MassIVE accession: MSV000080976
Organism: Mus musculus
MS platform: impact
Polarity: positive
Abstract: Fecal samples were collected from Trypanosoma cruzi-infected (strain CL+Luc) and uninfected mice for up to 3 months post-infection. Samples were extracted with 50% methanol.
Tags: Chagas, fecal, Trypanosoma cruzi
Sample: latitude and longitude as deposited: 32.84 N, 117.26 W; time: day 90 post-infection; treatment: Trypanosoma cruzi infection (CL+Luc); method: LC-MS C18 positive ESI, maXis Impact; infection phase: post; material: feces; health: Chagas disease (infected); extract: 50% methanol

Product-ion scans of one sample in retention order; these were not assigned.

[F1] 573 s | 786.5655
[99.0840   36 / 101.1027   33 / 108.0883   29 / 117.0941   100 / 133.0859   39 / 157.1242   67 / 175.1333   85 / 186.1239   32 / 233.1754   31 / 389.2529   60 / 419.2625   24 / 447.2931   71 / 505.3351   54 / 563.3807   78 / 564.3726   28 / 621.4183   74 / 679.4546   48 / 680.4620   31 / 726.8125   36 / 727.1508   26 / 727.4781   29 / 732.4833   34 / 737.4985   61 / 764.5362   48 / 766.1671   55 / 766.5044   86 / 782.8580   29 / 783.5013   27]

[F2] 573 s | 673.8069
[87.0460   20 / 99.0832   17 / 108.0876   30 / 115.0780   22 / 117.0942   63 / 133.0896   24 / 157.1271   20 / 167.0555   15 / 175.1343   24 / 233.1757   20 / 313.2011   22 / 361.0271   19 / 375.2413   17 / 389.2437   17 / 419.2632   18 / 438.2865   16 / 446.2809   17 / 453.2966   26 / 519.3299   18 / 593.3900   17 / 670.6979   17 / 670.7578   21 / 671.0978   26 / 671.4402   19 / 671.7839   41 / 671.9323   82 / 672.1856   100]

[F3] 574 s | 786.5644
[87.0495   34 / 99.0837   44 / 115.0772   34 / 117.0926   100 / 157.1076   71 / 175.1349   71 / 186.1287   53 / 233.1755   72 / 389.2493   87 / 447.2911   99 / 448.2918   27 / 467.3146   27 / 505.3368   82 / 506.3405   27 / 563.3766   83 / 564.3775   50 / 621.4119   61 / 622.4221   31 / 679.4560   65 / 727.4775   37 / 732.1470   35 / 737.5014   58 / 764.5295   32 / 765.1990   30 / 766.1741   37 / 766.5086   78 / 766.8434   42 / 783.1738   27]

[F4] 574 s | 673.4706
[89.0621   22 / 99.0855   27 / 117.0945   70 / 133.0905   25 / 157.1275   24 / 175.1365   87 / 177.1165   30 / 233.1786   24 / 361.0304   23 / 363.0160   21 / 371.2409   22 / 389.2493   34 / 393.2111   20 / 433.2786   21 / 447.2803   48 / 505.3261   36 / 507.3111   27 / 549.3556   21 / 619.4202   22 / 621.4183   29 / 653.4240   21 / 670.4513   35 / 670.7125   26 / 670.7554   42 / 670.9562   21 / 671.4312   31 / 671.9343   100]

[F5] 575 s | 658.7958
[87.0478   75 / 89.0634   64 / 115.0793   53 / 117.0949   100 / 133.0883   61 / 157.1255   81 / 172.1114   33 / 175.1359   91 / 233.1774   67 / 313.1961   32 / 331.2098   39 / 349.1861   38 / 388.2427   34 / 389.2530   43 / 407.2238   50 / 439.2881   32 / 447.2924   61 / 465.2579   34 / 487.3181   32 / 494.2951   32 / 505.3254   34 / 621.4211   44 / 655.4460   51 / 656.4199   56]

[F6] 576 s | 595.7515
[99.0801   14 / 117.0904   12 / 142.9423   100 / 331.2122   14 / 333.1824   13 / 389.2535   16 / 433.2584   15 / 447.2932   36 / 505.3427   12 / 519.3269   12 / 563.3754   14]

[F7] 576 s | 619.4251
[87.0463   19 / 99.0846   18 / 108.0877   14 / 115.0789   22 / 117.0935   32 / 157.1243   27 / 175.1361   15 / 233.1769   13 / 331.2133   15 / 403.2468   15 / 413.9813   20 / 415.9702   17 / 429.2854   13 / 447.2729   18 / 447.3005   21 / 448.2951   15 / 455.9881   27 / 475.9936   20 / 477.9888   38 / 505.3378   25 / 540.0067   100 / 541.0081   19 / 558.0198   59 / 600.0648   13 / 600.4080   18 / 617.1603   19 / 617.4313   22]

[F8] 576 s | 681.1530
[81.0338   30 / 87.0475   36 / 99.0819   25 / 115.0785   28 / 117.0936   32 / 142.9419   40 / 157.1229   28 / 233.1764   32 / 382.7269   25 / 389.2473   30 / 393.2120   39 / 411.2482   51 / 441.2881   26 / 447.2936   56 / 498.3133   26 / 505.3358   30 / 563.3768   27 / 621.4207   27 / 658.7725   35 / 659.1044   86 / 659.4514   39 / 663.4462   27 / 677.7686   49 / 678.1093   55 / 678.4470   97 / 678.7792   69 / 679.1883   24 / 679.4539   100]

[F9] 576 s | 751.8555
[87.0490   41 / 99.0834   47 / 108.0898   57 / 115.0773   48 / 117.0937   100 / 137.1095   39 / 144.0785   30 / 157.1237   57 / 166.1327   26 / 175.1353   75 / 195.1517   29 / 233.1755   55 / 389.2509   73 / 447.2862   58 / 526.8457   26 / 563.3754   30 / 621.4141   32 / 697.4485   67 / 697.7940   38 / 698.1238   28 / 736.8298   28 / 738.5051   30 / 748.8085   32 / 749.1366   26 / 749.5106   39 / 750.2546   66]

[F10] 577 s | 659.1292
[87.0477   54 / 99.0851   61 / 115.0777   75 / 117.0953   100 / 133.0895   55 / 157.1265   58 / 175.1346   59 / 186.1254   41 / 233.1787   43 / 331.2090   44 / 349.1795   50 / 407.2254   42 / 447.2981   60 / 453.2791   35 / 493.3000   32 / 505.3349   63 / 523.3057   35 / 581.3488   51 / 639.3958   32 / 653.4474   32 / 656.0811   50 / 656.4154   38 / 656.9284   34]

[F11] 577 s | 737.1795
[87.0468   48 / 117.0943   100 / 133.0881   54 / 175.1370   36 / 177.1149   45 / 186.1301   29 / 233.1774   74 / 380.2443   34 / 409.2680   32 / 439.2889   40 / 447.3021   27 / 467.3120   55 / 468.3096   35 / 496.3361   35 / 505.3277   29 / 525.3502   38 / 583.8917   33 / 595.3731   27 / 683.1185   38 / 683.4453   30 / 683.7866   36 / 696.4872   30 / 696.7227   27 / 725.4684   32 / 733.4842   45 / 734.1262   53 / 734.4755   34 / 735.4899   90]

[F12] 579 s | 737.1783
[81.0363   32 / 115.0783   27 / 117.0942   100 / 133.0881   63 / 157.1252   61 / 175.1365   44 / 349.1890   24 / 389.2532   43 / 419.2615   36 / 438.2923   27 / 447.2861   26 / 460.2831   24 / 496.3312   31 / 496.8274   24 / 505.3314   32 / 554.3748   24 / 563.3745   34 / 682.7762   60 / 683.1151   40 / 683.4560   34 / 696.2196   44 / 696.4695   38 / 696.7122   27 / 722.8119   32 / 734.1317   27 / 734.4771   40 / 734.7874   24 / 735.4910   100]

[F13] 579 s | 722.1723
[87.0476   31 / 89.0653   32 / 108.0900   31 / 115.0771   55 / 117.0942   81 / 133.0897   46 / 175.1355   53 / 177.1149   41 / 234.1792   30 / 391.2325   34 / 407.2358   43 / 421.2592   31 / 447.2852   48 / 461.2927   29 / 475.7924   42 / 505.3145   28 / 668.1105   47 / 668.4386   41 / 673.4460   29 / 718.4786   70 / 718.7313   31 / 719.4672   100 / 719.7033   57 / 719.7940   65 / 719.9590   38 / 720.4665   57]

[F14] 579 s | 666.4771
[108.0894   20 / 115.0785   27 / 117.0963   44 / 157.1067   29 / 175.1375   21 / 233.1765   22 / 284.8152   26 / 331.1974   30 / 349.1812   25 / 389.2341   44 / 409.2670   31 / 418.2591   35 / 446.2709   21 / 447.2888   57 / 505.3368   66 / 563.3523   30 / 621.4172   41 / 639.4131   27 / 644.1003   86 / 644.4295   60 / 644.7627   54 / 645.0994   22 / 662.7595   21 / 662.9669   58 / 663.4349   100 / 663.7643   45 / 664.1005   73 / 664.4318   66]

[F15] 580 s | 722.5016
[99.0858   40 / 117.0945   93 / 133.0867   72 / 157.1249   53 / 175.1329   80 / 233.1768   39 / 255.1676   35 / 329.1964   37 / 389.2374   40 / 416.2615   40 / 419.2611   37 / 437.2425   38 / 447.2799   52 / 477.2979   39 / 511.3316   48 / 621.4197   41 / 665.4557   38 / 667.4441   50 / 667.7842   35 / 668.4458   78 / 668.7743   49 / 673.7933   38 / 675.4476   51 / 719.4593   87 / 719.7163   60 / 720.1349   39 / 720.4618   100 / 720.9839   75]

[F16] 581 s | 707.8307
[87.0485   31 / 99.0836   48 / 108.0894   43 / 117.0949   100 / 133.0898   60 / 157.1267   40 / 175.1389   29 / 319.1741   32 / 410.2577   29 / 419.2579   36 / 451.2558   25 / 463.2884   29 / 482.2960   25 / 526.3472   25 / 549.3506   27 / 555.3708   24 / 637.4159   28 / 653.4297   35 / 688.1285   28 / 704.7822   41 / 705.1230   66 / 705.4519   48 / 705.7678   28 / 706.1104   31]

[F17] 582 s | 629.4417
[81.0368   23 / 87.0471   28 / 108.0887   36 / 115.0802   31 / 117.0945   60 / 157.1261   43 / 175.1364   46 / 233.1780   43 / 313.2034   22 / 319.1722   49 / 389.2509   44 / 391.2345   31 / 402.2586   25 / 410.2566   28 / 435.2479   26 / 439.2825   31 / 447.2937   37 / 448.2929   24 / 467.3016   23 / 526.3383   23 / 563.3741   39 / 609.3866   39 / 621.4163   23 / 626.4175   66 / 626.6729   37 / 626.9315   48 / 627.4197   31 / 627.9074   100]

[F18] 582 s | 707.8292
[87.0482   45 / 99.0849   68 / 115.0789   48 / 117.0939   100 / 133.0902   63 / 137.1113   58 / 175.1356   78 / 179.1183   44 / 233.1791   78 / 359.2257   52 / 377.2136   46 / 403.2495   47 / 410.2520   57 / 433.2756   55 / 468.3004   62 / 490.3130   49 / 493.3042   53 / 551.3389   46 / 637.3973   46 / 653.4266   53 / 653.7616   55 / 669.4128   45 / 683.4210   44 / 704.7861   56 / 705.1163   47 / 705.4691   69]

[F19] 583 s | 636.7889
[117.0933   57 / 151.0892   49 / 157.1101   37 / 175.1372   79 / 233.1734   43 / 313.2030   48 / 331.2114   39 / 345.2101   52 / 371.2414   43 / 377.2159   36 / 389.2501   100 / 403.2483   52 / 438.2964   52 / 447.2937   80 / 461.7933   36 / 467.3091   47 / 505.3386   60 / 563.3743   43 / 583.3975   39 / 615.0799   45 / 621.4099   37 / 633.4179   55 / 634.0791   71 / 634.4131   98 / 634.7510   46 / 634.9062   68 / 635.0918   59 / 635.1585   60]

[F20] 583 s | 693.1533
[99.0831   20 / 115.0788   32 / 117.0942   53 / 133.0914   36 / 157.1245   28 / 175.1344   51 / 177.1187   35 / 190.9047   50 / 233.1761   35 / 395.2527   29 / 403.2461   20 / 417.2695   35 / 446.2750   22 / 447.2948   26 / 475.3067   20 / 521.3378   26 / 533.3594   21 / 563.3706   23 / 623.4148   20 / 638.7548   21 / 651.4252   23 / 673.7809   28 / 679.4682   20 / 690.1039   27 / 690.4666   51 / 691.1183   23 / 691.4739   100]

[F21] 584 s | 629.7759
[108.0893   23 / 115.0785   27 / 117.0945   80 / 137.1112   23 / 157.1234   32 / 175.1367   49 / 319.1754   24 / 331.2106   23 / 371.2389   22 / 380.2495   51 / 389.2470   38 / 390.2546   23 / 419.2230   26 / 424.2577   30 / 439.2733   30 / 447.2952   63 / 468.3076   23 / 505.3381   40 / 561.3647   21 / 563.3817   49 / 621.4077   44 / 626.4175   57 / 626.6714   74 / 626.9254   68 / 627.1763   36 / 627.9039   42 / 628.1586   100]

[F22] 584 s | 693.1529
[87.0477   40 / 99.0854   25 / 115.0794   35 / 117.0946   80 / 133.0896   26 / 157.1260   38 / 175.1368   31 / 177.1143   38 / 190.9040   49 / 215.1626   25 / 391.2327   22 / 402.2678   26 / 417.2561   25 / 439.2768   22 / 493.2971   28 / 545.3677   30 / 548.8618   24 / 563.3824   30 / 625.3728   22 / 639.3972   28 / 690.1132   23 / 690.4415   29 / 690.7770   24 / 691.4752   100]

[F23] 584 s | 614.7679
[87.0472   100 / 108.0885   44 / 115.0802   79 / 117.0934   78 / 137.1096   45 / 157.1056   38 / 157.1274   49 / 175.1376   72 / 233.1760   38 / 313.1992   42 / 331.2036   48 / 347.2038   38 / 389.2552   63 / 391.2270   52 / 446.2880   59 / 447.2926   100 / 505.3376   43 / 521.3342   38 / 563.3823   52 / 611.9210   50 / 612.4093   46]

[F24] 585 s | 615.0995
[108.0891   34 / 115.0780   34 / 117.0930   82 / 133.0880   41 / 137.1130   34 / 157.1256   84 / 175.1367   48 / 233.1770   54 / 313.2039   52 / 351.2244   44 / 371.2420   33 / 388.2429   31 / 389.2535   60 / 402.7575   31 / 447.2946   100 / 504.3295   51 / 505.3363   53 / 563.3750   67 / 612.4128   42 / 613.1466   36 / 613.3969   33]

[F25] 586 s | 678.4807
[89.0641   21 / 103.0772   25 / 108.0900   26 / 115.0770   33 / 117.0936   52 / 133.0890   23 / 157.1260   27 / 175.1349   27 / 186.1293   21 / 233.1788   28 / 331.2123   18 / 389.2460   31 / 447.2903   27 / 449.2675   17 / 453.7971   18 / 465.2629   28 / 505.3314   24 / 519.3245   18 / 593.3859   22 / 664.4364   21 / 675.2091   33 / 675.4423   89 / 675.6906   100 / 675.7675   19 / 675.9420   58 / 676.1941   39 / 676.4573   28 / 676.9657   22]

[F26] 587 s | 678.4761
[87.0484   25 / 99.0842   44 / 115.0783   29 / 117.0944   93 / 133.0878   42 / 157.1243   39 / 175.1345   44 / 177.1173   31 / 233.1783   36 / 313.1953   25 / 349.1835   27 / 389.2556   33 / 391.2382   30 / 447.2914   57 / 453.2875   33 / 537.3232   30 / 621.4236   27 / 639.3899   27 / 658.7686   34 / 674.6976   33 / 674.9582   30 / 675.3818   28 / 675.4370   100 / 675.6931   89 / 675.9449   58 / 676.2004   83 / 676.4618   41 / 676.6770   29]

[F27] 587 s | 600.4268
[99.0819   45 / 108.0919   61 / 117.0949   100 / 175.1378   43 / 233.1764   50 / 255.1643   48 / 313.1973   43 / 331.2025   38 / 389.2542   91 / 390.2557   45 / 447.2909   85 / 505.3338   70 / 593.3858   51 / 597.4184   82 / 598.8846   56]

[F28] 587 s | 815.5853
[115.0780   15 / 117.0934   42 / 157.1247   36 / 175.1341   21 / 186.1280   26 / 215.1476   12 / 233.1767   42 / 284.8153   16 / 389.2507   20 / 447.2926   28 / 505.3358   15 / 563.3798   20 / 564.3723   15 / 621.4146   16 / 679.4618   19 / 737.4891   13 / 756.1690   83 / 756.5029   77 / 756.8346   41 / 757.1672   47 / 764.1968   34 / 764.5274   45 / 764.8530   19 / 796.5479   12 / 812.8963   81 / 813.2250   88 / 813.5580   100 / 813.8944   47]

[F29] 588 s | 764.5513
[87.0491   21 / 99.0838   36 / 117.0944   65 / 133.0880   24 / 157.1046   28 / 157.1259   25 / 175.1373   28 / 233.1735   25 / 380.2422   20 / 389.2499   21 / 409.2684   32 / 438.2877   37 / 447.3036   24 / 467.3133   30 / 496.3272   31 / 505.3270   19 / 525.3509   29 / 583.3980   26 / 621.4153   26 / 707.4727   100 / 707.8040   82 / 708.1359   71 / 737.4985   33 / 741.8192   27 / 760.8159   19 / 761.1666   26 / 761.5054   28 / 761.8329   19]

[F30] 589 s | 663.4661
[108.0907   41 / 117.0943   100 / 133.0901   48 / 157.1257   53 / 175.1375   56 / 233.1773   45 / 284.8137   35 / 361.2190   29 / 389.2501   45 / 421.2433   36 / 435.2661   34 / 447.2930   75 / 448.2960   31 / 453.2965   38 / 477.3002   32 / 505.3338   38 / 535.3459   39 / 537.3250   43 / 593.3854   33 / 653.4133   42 / 659.7539   31 / 660.7601   29 / 661.1777   40 / 661.4459   64]

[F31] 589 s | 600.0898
[117.0950   48 / 175.1322   51 / 284.8180   44 / 331.2157   78 / 389.2513   86 / 390.2551   52 / 419.2688   46 / 447.2921   77 / 505.3323   78 / 521.3223   41 / 593.3870   42 / 596.9219   61 / 597.3152   45 / 597.4299   100]

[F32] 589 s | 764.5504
[87.0485   50 / 117.0942   53 / 157.1259   92 / 175.1337   61 / 186.1261   62 / 233.1746   54 / 380.2476   47 / 389.2518   53 / 409.2737   87 / 438.2870   54 / 438.7936   44 / 447.2933   69 / 467.3123   74 / 496.3290   100 / 525.3531   55 / 525.8544   61 / 554.3772   47 / 583.3947   49 / 621.4232   71 / 707.4797   66 / 707.8076   81 / 708.1346   61 / 737.5090   60 / 741.4899   61 / 741.8209   78 / 742.1597   60 / 761.1590   42 / 761.4994   76]

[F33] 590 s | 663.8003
[87.0480   45 / 89.0641   29 / 99.0830   42 / 115.0772   75 / 117.0942   100 / 133.0887   56 / 137.1089   31 / 157.1256   54 / 175.1359   49 / 177.1177   40 / 389.2562   43 / 409.2663   30 / 432.2734   44 / 447.2898   62 / 460.3030   33 / 490.3107   28 / 505.3295   60 / 537.3328   33 / 548.8649   31 / 563.3801   33 / 607.4113   28 / 621.4120   33 / 660.4175   34 / 660.6685   30 / 660.9331   58 / 661.4384   55]

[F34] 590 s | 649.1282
[87.0477   81 / 99.0834   39 / 115.0790   38 / 117.0937   49 / 133.0887   31 / 157.1264   65 / 175.1365   60 / 233.1774   45 / 291.2206   29 / 313.2042   31 / 371.2401   41 / 375.2354   30 / 389.2491   48 / 419.2638   30 / 439.2734   29 / 447.2905   78 / 497.3137   28 / 511.3420   29 / 563.3813   33 / 623.4144   29 / 647.4411   100]

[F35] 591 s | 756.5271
[117.0941   49 / 157.1270   37 / 175.1356   41 / 215.1455   22 / 233.1758   32 / 313.2018   33 / 380.2482   56 / 380.7502   28 / 389.2496   27 / 409.2681   61 / 409.7681   31 / 438.2874   100 / 438.7910   28 / 447.2960   45 / 467.3105   91 / 467.8135   41 / 496.3320   72 / 496.8341   39 / 505.3355   26 / 525.3506   46 / 525.8532   39 / 554.3775   35 / 583.3869   30 / 621.4184   27 / 737.5057   28 / 754.5076   22 / 754.7574   43 / 755.0162   23]

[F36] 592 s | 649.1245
[87.0484   59 / 89.0637   50 / 99.0846   78 / 108.0904   55 / 115.0773   33 / 117.0943   90 / 157.1261   50 / 166.1343   54 / 175.1371   100 / 233.1769   46 / 389.2516   57 / 391.2329   33 / 433.2786   34 / 447.2897   88 / 460.2982   39 / 493.2941   54 / 505.3346   100 / 563.3851   39 / 623.4018   35 / 646.4120   44 / 647.4446   95]

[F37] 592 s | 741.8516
[99.0845   53 / 108.0904   30 / 115.0795   61 / 117.0947   54 / 133.0880   48 / 157.1254   100 / 175.1351   89 / 233.1778   62 / 359.2156   43 / 396.2549   30 / 403.7517   32 / 417.2592   31 / 419.2672   34 / 687.4530   63 / 687.7941   79 / 688.4442   36 / 696.7303   30 / 726.8370   37 / 727.1588   41 / 738.5093   44 / 739.0087   35 / 739.1533   39 / 739.2535   52 / 739.4790   57 / 739.5187   64 / 739.7661   40]

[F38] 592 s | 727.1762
[89.0635   36 / 99.0852   52 / 115.0783   56 / 117.0949   85 / 133.0887   46 / 157.1270   52 / 175.1346   80 / 186.1298   41 / 424.2668   47 / 432.2671   38 / 447.2892   37 / 533.3250   35 / 551.3400   38 / 672.7816   40 / 684.9642   40 / 695.4502   45 / 707.4708   33 / 707.8041   34 / 708.4658   38 / 723.4768   45 / 724.1348   100 / 724.2570   45 / 724.4901   90 / 724.7561   45 / 724.8112   49 / 725.1366   42 / 725.4773   59]

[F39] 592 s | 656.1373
[117.0948   86 / 133.0905   47 / 151.0913   38 / 313.2028   25 / 331.2184   27 / 374.2362   32 / 377.2183   36 / 389.2500   59 / 403.2487   35 / 432.2724   32 / 438.2944   28 / 447.2943   90 / 461.2951   33 / 467.3106   34 / 489.3105   24 / 490.3106   43 / 503.3221   27 / 505.3351   49 / 554.3742   28 / 563.3821   34 / 621.4183   35 / 653.4280   96 / 653.6763   100 / 653.7590   52 / 653.9193   77 / 654.0983   56 / 654.1857   46 / 654.4314   29]

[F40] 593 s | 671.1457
[87.0490   18 / 117.0938   29 / 175.1364   34 / 177.1181   17 / 233.1783   29 / 305.1592   29 / 313.2016   17 / 363.2016   21 / 367.2219   16 / 389.2507   25 / 396.2495   17 / 409.2635   16 / 425.2625   24 / 447.3000   26 / 448.2991   18 / 483.3056   16 / 505.3400   23 / 525.8488   17 / 541.3535   19 / 563.3740   21 / 648.7729   100 / 649.1035   61 / 649.4338   57 / 668.1050   27 / 668.1984   19 / 668.7691   18 / 669.1075   19 / 669.4639   95]

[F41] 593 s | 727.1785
[81.0377   40 / 89.0653   52 / 99.0849   40 / 115.0768   50 / 117.0930   100 / 175.1343   81 / 197.1188   49 / 233.1812   43 / 388.2515   46 / 395.2523   42 / 418.2592   35 / 439.2684   46 / 461.2904   36 / 477.3117   48 / 504.3296   50 / 519.3447   39 / 649.4418   50 / 672.7739   53 / 673.1058   66 / 684.9618   61 / 685.2160   36 / 685.4653   47 / 695.4656   36 / 710.4741   37 / 712.4536   36 / 724.2482   62 / 724.7601   45 / 725.4702   49]

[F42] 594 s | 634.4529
[99.0857   16 / 108.0893   15 / 115.0790   9 / 117.0941   16 / 133.0882   8 / 137.1098   10 / 157.1255   12 / 175.1338   19 / 284.8136   8 / 389.2533   12 / 447.2954   8 / 505.3312   13 / 563.3828   14 / 564.3813   9 / 591.3885   9 / 620.4116   8 / 621.4208   11 / 631.4126   85 / 631.6631   100 / 631.7481   8 / 631.9170   68 / 632.1684   40 / 632.4228   20 / 632.6579   8]

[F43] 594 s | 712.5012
[89.0638   48 / 108.0894   73 / 115.0785   49 / 117.0931   100 / 133.0870   75 / 177.1154   34 / 233.1787   39 / 347.2110   44 / 395.2526   45 / 403.2504   35 / 417.2674   47 / 439.2890   43 / 463.2838   37 / 475.3044   39 / 519.8421   34 / 521.3415   33 / 623.4004   35 / 658.0982   48 / 658.4415   51 / 658.7670   39 / 692.8055   35 / 709.4539   80 / 709.7880   52 / 710.1458   36 / 710.2322   38 / 710.4750   77 / 710.7280   40 / 710.9801   45]

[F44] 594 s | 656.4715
[99.0833   38 / 117.0946   90 / 133.0883   67 / 175.1346   67 / 374.2286   39 / 377.2194   41 / 380.2442   44 / 389.2493   61 / 409.2708   47 / 432.2715   50 / 435.2551   39 / 438.2821   37 / 447.2980   82 / 490.3135   73 / 505.3358   67 / 563.3710   41 / 621.4234   41 / 634.0952   89 / 634.4257   73 / 634.7599   73 / 635.0998   45 / 638.7620   38 / 653.4286   100 / 653.6774   66 / 653.9435   46 / 654.0944   40 / 654.4438   94 / 654.9452   39]

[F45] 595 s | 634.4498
[87.0487   22 / 99.0842   15 / 108.0888   29 / 115.0795   17 / 117.0954   34 / 133.0895   22 / 157.1262   17 / 175.1347   29 / 333.1909   14 / 347.2046   14 / 371.2420   16 / 389.2530   26 / 409.2790   14 / 438.7905   13 / 447.2930   34 / 449.2738   16 / 496.3282   13 / 505.3354   24 / 563.3809   24 / 621.4167   19 / 631.4139   52 / 631.6639   100 / 631.9143   62 / 632.1710   35 / 632.4185   28]

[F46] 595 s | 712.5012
[87.0470   32 / 108.0902   30 / 115.0785   31 / 117.0950   57 / 133.0904   39 / 175.1356   65 / 319.1756   29 / 372.2389   30 / 389.2498   33 / 419.2691   33 / 424.2740   62 / 447.2892   37 / 453.7910   30 / 490.3078   33 / 563.3741   28 / 651.4319   31 / 658.0919   31 / 658.4247   31 / 679.4639   28 / 695.4610   33 / 696.4708   30 / 697.4449   30 / 709.4782   55 / 709.7908   39 / 709.9941   30 / 710.2461   33 / 710.4755   100 / 710.7367   36]

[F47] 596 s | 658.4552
[87.0490   46 / 117.0926   82 / 133.0896   49 / 157.1225   28 / 175.1350   31 / 233.1772   28 / 313.2008   37 / 331.2075   50 / 342.2240   37 / 345.2064   31 / 351.2235   42 / 374.2344   41 / 389.2521   67 / 403.2533   29 / 435.2611   31 / 447.2885   52 / 448.2993   38 / 461.2934   48 / 467.8151   28 / 505.3397   51 / 519.3427   31 / 519.8563   29 / 525.8552   28 / 548.3492   27 / 634.0900   52 / 634.4321   100 / 634.7606   50 / 655.4468   35]

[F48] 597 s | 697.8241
[99.0833   14 / 108.0888   13 / 117.0939   28 / 157.1235   17 / 175.1358   22 / 233.1761   18 / 305.1574   10 / 347.2095   13 / 389.2568   13 / 438.2858   14 / 439.2793   11 / 460.2931   11 / 482.3183   10 / 491.3203   12 / 554.3752   11 / 563.3796   10 / 679.1910   13 / 679.4536   14 / 694.7748   10 / 694.9736   17 / 695.1276   16 / 695.2187   17 / 695.4318   13 / 695.4756   37 / 695.7219   36 / 695.8091   9 / 695.9713   99 / 696.2217   100]

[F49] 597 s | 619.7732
[87.0475   34 / 99.0827   30 / 108.0893   46 / 117.0949   56 / 157.1247   32 / 166.1302   20 / 175.1347   49 / 233.1764   24 / 313.2008   37 / 331.2094   29 / 389.2539   38 / 393.9766   26 / 405.2499   52 / 419.2623   19 / 429.2834   19 / 447.2936   52 / 463.2908   22 / 477.9884   56 / 540.0037   100 / 558.0175   33 / 563.3702   25 / 564.3766   19 / 616.4090   30 / 616.7184   21 / 616.9033   21 / 617.4279   40]

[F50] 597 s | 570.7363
[184.8915   100 / 284.2939   87 / 505.3323   99]

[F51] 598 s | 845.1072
[117.0927   12 / 157.1060   6 / 175.1340   9 / 186.1217   6 / 389.2491   11 / 447.2942   8 / 505.3317   11 / 563.3777   12 / 621.4085   13 / 679.4588   7 / 737.4994   6 / 790.1901   35 / 790.5229   42 / 790.8556   20 / 791.1995   17 / 791.5406   7 / 807.9966   13 / 819.5439   6 / 820.2048   5 / 827.9056   5 / 841.5240   6 / 841.5856   70 / 841.9150   94 / 842.2496   100 / 842.5836   72 / 842.9178   41 / 843.2513   23 / 843.5728   28]
